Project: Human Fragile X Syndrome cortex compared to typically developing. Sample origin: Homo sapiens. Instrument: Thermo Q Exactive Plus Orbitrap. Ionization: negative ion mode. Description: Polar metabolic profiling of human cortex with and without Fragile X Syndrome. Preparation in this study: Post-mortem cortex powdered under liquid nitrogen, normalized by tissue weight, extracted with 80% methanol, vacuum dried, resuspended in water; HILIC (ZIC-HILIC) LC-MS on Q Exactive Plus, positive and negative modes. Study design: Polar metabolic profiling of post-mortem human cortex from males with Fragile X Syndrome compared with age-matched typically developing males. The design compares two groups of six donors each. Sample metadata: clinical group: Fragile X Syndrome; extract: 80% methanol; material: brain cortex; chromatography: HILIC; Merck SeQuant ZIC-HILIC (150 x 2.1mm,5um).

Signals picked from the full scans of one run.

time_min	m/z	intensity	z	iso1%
6.37	113.023	1.1e5	-	-
6.37	376.934	6.5e4	-	-
6.37	452.087	5.0e4	-	-
6.39	157.051	1.1e5	-	-
6.39	134.035	8.2e4	-	-
6.39	189.077	6.1e4	-	-
6.39	148.051	6.0e4	-	-
6.39	223.028	5.9e4	-	-
6.39	123.055	4.8e4	-	-
6.39	476.182	4.7e4	-	-
6.39	185.042	4.5e4	-	-
6.39	931.998	4.5e4	-	-
6.39	120.011	4.0e4	-	-
6.42	391.043	1.6e5	1	15
6.42	185.092	1.2e5	-	-
6.42	124.998	9.8e4	-	-
6.42	124.945	9.1e4	-	-
6.42	158.045	5.0e4	-	-
6.42	88.996	4.2e4	-	-
6.44	124.995	2.7e5	-	-
6.44	146.081	7.0e4	-	-
6.44	474.069	5.0e4	-	-
6.44	186.078	4.8e4	-	-
6.44	150.066	4.0e4	-	-
6.44	213.143	3.4e4	-	-
6.47	154.033	6.5e4	-	-
6.47	299.007	6.3e4	-	-
6.47	180.033	4.8e4	-	-
6.47	202.968	4.5e4	-	-
6.47	149.060	3.6e4	-	-
6.49	165.076	3.5e5	-	-
6.49	143.107	2.6e5	-	-
6.49	155.045	1.7e5	-	-
6.49	168.077	1.6e5	-	-
6.49	359.077	1.2e5	-	-
6.49	183.040	8.4e4	-	-
6.49	117.054	7.0e4	-	-
6.49	125.006	6.6e4	-	-
6.49	127.075	5.2e4	-	-
6.49	151.039	4.1e4	-	-
